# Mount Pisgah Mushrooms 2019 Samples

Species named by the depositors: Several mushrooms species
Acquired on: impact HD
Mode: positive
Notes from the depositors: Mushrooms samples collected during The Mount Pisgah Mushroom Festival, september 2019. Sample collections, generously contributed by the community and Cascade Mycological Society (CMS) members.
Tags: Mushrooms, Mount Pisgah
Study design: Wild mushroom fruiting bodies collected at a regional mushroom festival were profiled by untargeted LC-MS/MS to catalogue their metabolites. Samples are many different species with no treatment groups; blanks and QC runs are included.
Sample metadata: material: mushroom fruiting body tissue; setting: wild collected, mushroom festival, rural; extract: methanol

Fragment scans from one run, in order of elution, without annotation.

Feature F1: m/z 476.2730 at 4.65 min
83.0562 [49]
86.0666 [90]
93.0182 [52]
93.0424 [47]
95.0551 [43]
109.0760 [42]
110.0452 [771]
110.0772 [44]
111.0473 [83]
119.0616 [64]
121.0753 [45]
123.0913 [63]
133.0781 [90]
135.0930 [83]
137.0341 [67]
147.0970 [62]
184.0550 [48]
213.0796 [100]
261.2083 [82]
304.2518 [108]
305.2559 [81]
306.2675 [1000]
307.2718 [143]
335.2477 [448]
336.2515 [178]
372.2917 [135]
373.2928 [56]
400.2916 [56]

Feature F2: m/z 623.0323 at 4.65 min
289.9311 [49]
331.9419 [67]
351.9518 [74]
353.9483 [45]
393.9637 [162]
413.9689 [126]
415.9655 [92]
455.9824 [156]
457.9813 [46]
475.9890 [179]
477.9855 [317]
478.9909 [41]
540.0041 [859]
541.0054 [92]
558.0145 [292]
620.2868 [85]
623.0301 [1000]

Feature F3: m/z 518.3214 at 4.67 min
86.0677 [64]
104.0800 [261]
124.9748 [64]
184.0540 [1000]
185.0571 [59]
337.2643 [143]
518.3217 [126]

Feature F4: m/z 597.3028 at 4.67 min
95.0574 [43]
98.9566 [53]
154.9887 [148]
173.0008 [44]
261.0231 [47]
263.2231 [65]
337.2639 [1000]
338.2674 [254]

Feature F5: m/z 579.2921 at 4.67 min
81.0403 [49]
93.0418 [42]
95.0576 [62]
98.9569 [196]
109.0754 [80]
121.0750 [54]
123.0915 [41]
133.0769 [42]
135.0930 [41]
137.1095 [44]
151.1252 [44]
154.9885 [1000]
161.1112 [42]
245.2115 [108]
263.2234 [216]
264.2278 [42]
317.0527 [97]
337.2642 [412]
338.2668 [96]
473.1945 [51]

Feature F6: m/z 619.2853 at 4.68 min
176.9720 [142]
194.9852 [47]
203.0353 [113]
264.9939 [316]
283.0060 [697]
284.0099 [43]
289.9307 [67]
331.9439 [65]
337.2636 [474]
338.2696 [137]
351.9503 [61]
357.0486 [80]
377.2592 [81]
393.9636 [127]
413.9694 [113]
415.9659 [83]
439.2167 [511]
440.2205 [121]
455.9803 [119]
457.2280 [200]
458.2307 [45]
475.9882 [155]
477.9852 [292]
540.0031 [769]
541.0068 [85]
558.0166 [282]
601.2728 [55]
619.2859 [1000]

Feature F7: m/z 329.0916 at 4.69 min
283.0477 [56]
284.0561 [137]
285.0632 [329]
286.0670 [60]
296.0564 [248]
297.0603 [47]
299.0432 [61]
313.0597 [445]
314.0671 [1000]
315.0707 [131]
329.0914 [620]

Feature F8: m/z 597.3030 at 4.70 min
81.0402 [44]
95.0563 [57]
98.9571 [54]
154.9887 [145]
172.9995 [44]
261.0237 [49]
263.2240 [69]
337.2635 [1000]
338.2677 [261]

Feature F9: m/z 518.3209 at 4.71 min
86.0671 [57]
104.0806 [444]
124.9750 [61]
137.0363 [61]
146.9590 [192]
177.0328 [43]
184.0539 [909]
185.0584 [72]
311.2462 [137]
337.2643 [122]
457.2271 [1000]
458.2318 [203]
459.2299 [41]
503.2726 [58]
515.2613 [183]
516.3002 [169]
518.3225 [141]

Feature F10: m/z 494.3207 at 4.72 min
86.0674 [64]
104.0802 [261]
124.9755 [83]
184.0539 [1000]
185.0571 [68]
311.2451 [41]
405.2536 [44]
476.3103 [44]
494.3193 [115]

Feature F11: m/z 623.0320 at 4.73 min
285.0221 [45]
289.9288 [46]
331.9429 [69]
337.2643 [42]
351.9517 [74]
353.9435 [39]
393.9618 [167]
413.9720 [86]
415.9660 [100]
455.9822 [136]
457.9788 [51]
475.9883 [149]
477.9849 [317]
478.9845 [38]
540.0039 [867]
541.0084 [87]
558.0144 [255]
621.2987 [65]
623.0316 [1000]

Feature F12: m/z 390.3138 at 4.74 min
70.0336 [70]
81.0401 [51]
86.0305 [328]
90.0281 [62]
91.0259 [50]
95.0579 [80]
97.0733 [53]
100.0482 [99]
102.0283 [68]
104.0408 [56]
105.0418 [135]
109.0768 [49]
116.0449 [50]
132.0414 [1000]
149.0018 [77]
278.2715 [86]
282.2682 [163]
296.2826 [171]
308.2871 [299]
317.1660 [50]
324.2766 [71]
326.2939 [271]
327.2968 [90]
344.3027 [125]
354.2946 [181]
355.9489 [51]
372.3029 [250]
390.3131 [314]

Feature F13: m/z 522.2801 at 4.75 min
88.0104 [102]
95.0576 [64]
98.9569 [112]
106.0233 [50]
109.0748 [51]
154.9886 [149]
173.0008 [146]
245.2119 [42]
263.2232 [111]
337.2639 [1000]
338.2677 [257]
350.2595 [144]

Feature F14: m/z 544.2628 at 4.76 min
120.9412 [75]
136.9080 [45]
176.9745 [57]
194.9850 [162]
207.9800 [291]
337.2639 [648]
338.2668 [150]
359.2472 [53]
377.2574 [97]
439.2160 [269]
440.2175 [76]
455.1833 [82]
457.2281 [1000]
458.2309 [284]
459.2350 [41]
473.1938 [234]
474.1973 [48]
544.2618 [325]

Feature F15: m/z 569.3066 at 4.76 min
95.0578 [54]
98.9569 [87]
154.9886 [168]
173.0012 [87]
245.2118 [51]
263.2236 [108]
337.2641 [1000]
338.2673 [262]

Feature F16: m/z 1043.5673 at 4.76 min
337.2643 [1000]
338.2674 [143]
478.2881 [137]

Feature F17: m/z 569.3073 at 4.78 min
81.0395 [44]
95.0573 [77]
98.9564 [112]
107.0585 [51]
109.0751 [58]
123.0922 [47]
154.9879 [180]
173.0007 [95]
245.2128 [48]
263.2230 [108]
313.2639 [83]
337.2639 [1000]
338.2675 [233]

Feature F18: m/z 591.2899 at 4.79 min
105.0441 [243]
138.0674 [168]
144.0597 [127]
147.0946 [148]
154.9869 [127]
184.0538 [447]
192.0824 [980]
193.0873 [165]
194.9819 [194]
236.9991 [347]
240.0843 [384]
255.0113 [658]
264.9940 [208]
283.0055 [396]
313.2617 [1000]
314.2617 [160]
319.2139 [445]
321.2252 [166]
337.1959 [238]
337.2648 [717]
338.2664 [128]
410.3251 [197]
415.2169 [361]
433.2239 [192]
457.2274 [454]
458.2272 [132]
544.3554 [141]
591.2896 [893]

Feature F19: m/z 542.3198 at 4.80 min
86.0674 [119]
146.9591 [1000]
184.0539 [94]
337.2643 [761]
338.2664 [174]
359.2465 [79]
483.2434 [625]
484.2472 [146]
542.3201 [242]

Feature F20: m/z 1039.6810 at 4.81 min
104.0780 [41]
184.0542 [1000]
185.0575 [66]
313.2648 [51]
337.2648 [64]
478.2859 [87]
483.2419 [122]
520.3362 [596]
521.3411 [139]
542.3195 [233]
543.3253 [51]
1039.6885 [65]

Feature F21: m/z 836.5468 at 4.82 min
146.9592 [240]
337.2649 [146]
478.2871 [42]
483.2439 [634]
484.2478 [138]
542.3196 [1000]
543.3231 [298]
544.3257 [55]

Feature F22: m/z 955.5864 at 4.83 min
216.0461 [44]
263.2233 [40]
306.2681 [50]
337.2639 [808]
338.2672 [187]
417.2347 [41]
460.2775 [258]
461.2808 [60]
478.2885 [1000]
479.2921 [260]
520.3370 [54]

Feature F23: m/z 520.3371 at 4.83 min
104.0801 [186]
124.9751 [44]
184.0539 [1000]
185.0575 [63]
502.3255 [60]
520.3368 [240]

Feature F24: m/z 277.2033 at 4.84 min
79.0243 [94]
81.0401 [130]
86.0676 [134]
91.0258 [84]
93.0428 [212]
95.0573 [96]
104.0801 [522]
107.0585 [100]
112.9646 [352]
118.8949 [240]
121.0760 [102]
124.9754 [299]
130.9771 [181]
133.0766 [76]
135.0934 [96]
136.9073 [463]
149.1110 [68]
154.9189 [176]
162.9256 [358]
166.0410 [83]
172.9344 [122]
180.9377 [250]
184.0535 [1000]
192.9381 [125]
198.9489 [203]
210.9505 [128]
216.9628 [112]
228.9611 [71]

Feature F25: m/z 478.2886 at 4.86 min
107.0585 [61]
109.0742 [48]
135.0929 [46]
306.2670 [190]
307.2772 [50]
337.2640 [1000]
338.2652 [185]

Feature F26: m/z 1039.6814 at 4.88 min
104.0800 [140]
184.0542 [229]
502.3269 [63]
520.3372 [1000]
521.3408 [268]
522.3432 [51]
542.3193 [69]
1039.6810 [101]

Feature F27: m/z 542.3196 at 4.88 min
86.0673 [42]
104.0801 [336]
146.9590 [190]
337.2642 [126]
483.2444 [1000]
484.2477 [286]
485.2505 [41]
542.3199 [149]

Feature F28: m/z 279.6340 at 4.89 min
81.0411 [57]
86.0675 [106]
95.0576 [173]
104.0805 [273]
109.0758 [52]
112.9653 [281]
121.0751 [67]
124.9751 [146]
130.9783 [173]
133.0750 [60]
135.0930 [66]
136.9072 [176]
137.0356 [115]
139.0072 [82]
149.0011 [121]
154.9199 [137]
162.9268 [131]
162.9926 [65]
166.0412 [60]
167.0244 [54]
172.9335 [53]
180.9395 [96]
184.0535 [1000]
192.9383 [125]
198.9495 [153]
210.9518 [97]
228.9655 [102]
240.0845 [159]

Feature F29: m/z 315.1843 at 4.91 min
105.0436 [68]
107.0582 [71]
121.0776 [89]
129.0465 [79]
131.0613 [88]
136.9086 [61]
145.0427 [147]
147.0585 [92]
149.0741 [271]
157.0437 [82]
161.0735 [80]
171.0600 [193]
171.0962 [93]
173.0749 [110]
175.0913 [191]
187.0931 [1000]
188.0966 [167]
189.1092 [96]
197.1129 [65]
199.0952 [122]
201.1086 [66]
209.1131 [86]
213.1115 [182]
227.1267 [93]
253.1795 [64]
269.1749 [83]
271.1937 [262]
315.1834 [108]

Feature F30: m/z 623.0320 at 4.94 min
289.9297 [50]
331.9431 [95]
349.2258 [49]
351.9493 [67]
353.9459 [40]
373.9553 [46]
393.9612 [159]
413.9699 [128]
415.9670 [92]
455.9841 [162]
457.9814 [54]
475.9882 [147]
477.9848 [334]
478.9853 [40]
540.0032 [789]
541.0061 [87]
558.0148 [298]
623.0310 [1000]

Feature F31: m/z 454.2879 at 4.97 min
154.9877 [45]
282.2670 [151]
313.2624 [1000]
314.2668 [232]

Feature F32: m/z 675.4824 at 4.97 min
244.1400 [54]
341.1954 [61]
347.2109 [101]
349.2259 [1000]
350.2284 [241]

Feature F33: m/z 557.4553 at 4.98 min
81.0399 [80]
93.0427 [58]
95.0572 [85]
105.0441 [84]
107.0582 [60]
109.0744 [96]
119.0598 [95]
131.0635 [79]
133.0760 [94]
147.0941 [101]
158.0943 [141]
161.1114 [75]
173.1104 [59]
175.1282 [115]
189.1444 [81]
215.1638 [63]
265.2020 [69]
279.2182 [71]
317.2364 [106]
331.2506 [87]
375.3154 [57]
401.3322 [74]
445.3228 [89]
473.1927 [107]
473.3554 [74]
521.4360 [67]
539.4382 [82]
557.4550 [1000]

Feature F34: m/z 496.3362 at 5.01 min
86.0674 [47]
104.0802 [246]
124.9756 [72]
184.0542 [1000]
185.0563 [94]
212.9983 [67]
236.1341 [163]
313.2639 [59]
337.2641 [163]
338.2662 [53]
478.3268 [53]
496.3354 [137]

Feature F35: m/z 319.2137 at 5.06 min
93.0435 [40]
95.0565 [124]
109.0377 [102]
110.9490 [73]
121.0770 [57]
123.0550 [523]
135.0599 [107]
137.0712 [59]
147.0592 [41]
173.1125 [43]
179.1225 [1000]
180.1269 [58]
265.1659 [404]
266.1691 [64]
317.1718 [137]
319.2137 [543]

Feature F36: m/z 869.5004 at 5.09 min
98.9567 [60]
154.9884 [409]
173.0005 [130]
245.2115 [170]
246.2139 [44]
263.2227 [559]
264.2264 [137]
337.2644 [1000]
338.2676 [253]
417.2341 [149]
418.2378 [41]
457.2288 [44]

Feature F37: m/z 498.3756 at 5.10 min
144.0792 [53]
236.1338 [1000]
237.1371 [124]
480.3648 [165]
481.3673 [54]
498.3756 [802]

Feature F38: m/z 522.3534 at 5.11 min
86.0674 [43]
104.0803 [231]
124.9750 [53]
184.0540 [1000]
185.0573 [63]
417.2916 [79]
433.2868 [542]
434.2905 [135]
504.3409 [42]
520.3571 [113]
522.3529 [169]

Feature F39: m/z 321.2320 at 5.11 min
95.0580 [51]
109.0374 [104]
123.0557 [384]
135.0585 [51]
179.1236 [1000]
180.1272 [91]
265.1672 [186]
321.2308 [199]

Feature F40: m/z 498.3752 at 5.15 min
86.0307 [202]
121.0766 [54]
144.0773 [66]
184.0517 [51]
236.1337 [1000]
237.1367 [97]
313.2613 [83]
480.3641 [182]
481.3652 [57]
498.3751 [853]

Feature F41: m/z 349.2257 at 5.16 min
85.0379 [23]
91.0257 [29]
98.9561 [26]
119.0619 [27]
133.0747 [36]
161.0739 [25]
177.0698 [25]
213.1120 [39]
221.0984 [76]
227.1275 [29]
233.1411 [29]
244.9827 [43]
262.9931 [24]
281.0072 [38]
349.2267 [1000]

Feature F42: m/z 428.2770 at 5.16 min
73.9934 [82]
74.9957 [41]
93.0418 [43]
102.0291 [58]
149.0036 [287]
166.0321 [564]
318.2677 [210]
319.2740 [75]
364.2765 [1000]
365.2792 [234]

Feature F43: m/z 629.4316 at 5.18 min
144.0578 [1000]
145.0606 [92]
159.0702 [310]
187.1035 [367]
188.1073 [47]
231.0967 [338]
317.1989 [45]
381.3069 [78]
629.4304 [500]

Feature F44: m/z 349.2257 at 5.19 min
67.0189 [37]
86.0669 [32]
99.0533 [46]
105.0421 [56]
145.0764 [37]
149.1080 [32]
165.0721 [32]
185.0547 [32]
185.1106 [30]
201.1442 [34]
209.0967 [32]
271.1998 [39]
317.1966 [35]
347.1591 [29]
349.2249 [1000]

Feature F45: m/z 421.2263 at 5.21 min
141.0664 [52]
146.9591 [529]
203.0265 [126]
221.0380 [307]
319.1830 [48]
321.1328 [658]
322.1365 [96]
337.1971 [71]
421.2255 [1000]

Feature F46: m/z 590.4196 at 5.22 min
105.0431 [105]
192.0832 [1000]
193.0867 [136]
381.3068 [58]
590.4189 [207]

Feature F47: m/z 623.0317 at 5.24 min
289.9294 [55]
331.9421 [66]
333.9394 [41]
351.9517 [54]
393.9626 [166]
413.9720 [100]
415.9649 [101]
455.9829 [138]
457.9792 [40]
475.9904 [156]
477.9854 [290]
478.9854 [41]
540.0038 [725]
541.0054 [107]
558.0157 [220]
623.0314 [1000]

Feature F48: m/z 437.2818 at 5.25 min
81.0409 [116]
91.0252 [91]
93.0418 [122]
95.0578 [382]
97.0727 [93]
98.9563 [604]
105.0433 [134]
107.0587 [115]
109.0751 [193]
111.0535 [88]
121.0773 [79]
133.0768 [112]
135.0928 [159]
140.0447 [126]
147.0940 [147]
149.1102 [95]
154.9881 [810]
161.1127 [132]
163.1263 [83]
173.0025 [139]
189.1436 [90]
245.2108 [147]
263.2223 [322]
337.1992 [93]
337.2635 [1000]
338.2666 [241]
421.2997 [89]
437.2812 [637]

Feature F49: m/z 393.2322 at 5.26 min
81.0403 [69]
95.0578 [79]
98.9562 [396]
109.0752 [98]
123.0905 [49]
154.9887 [1000]
319.1804 [56]
337.1938 [55]
353.1983 [227]
354.2017 [67]

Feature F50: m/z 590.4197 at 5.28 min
105.0429 [98]
192.0833 [1000]
193.0862 [139]
381.3057 [79]
590.4188 [159]

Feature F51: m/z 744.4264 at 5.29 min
310.1694 [162]
311.1720 [45]
328.1804 [1000]
329.1848 [219]
390.1398 [97]
408.1506 [989]
409.1539 [232]
600.5064 [70]
726.4135 [68]
744.4260 [570]
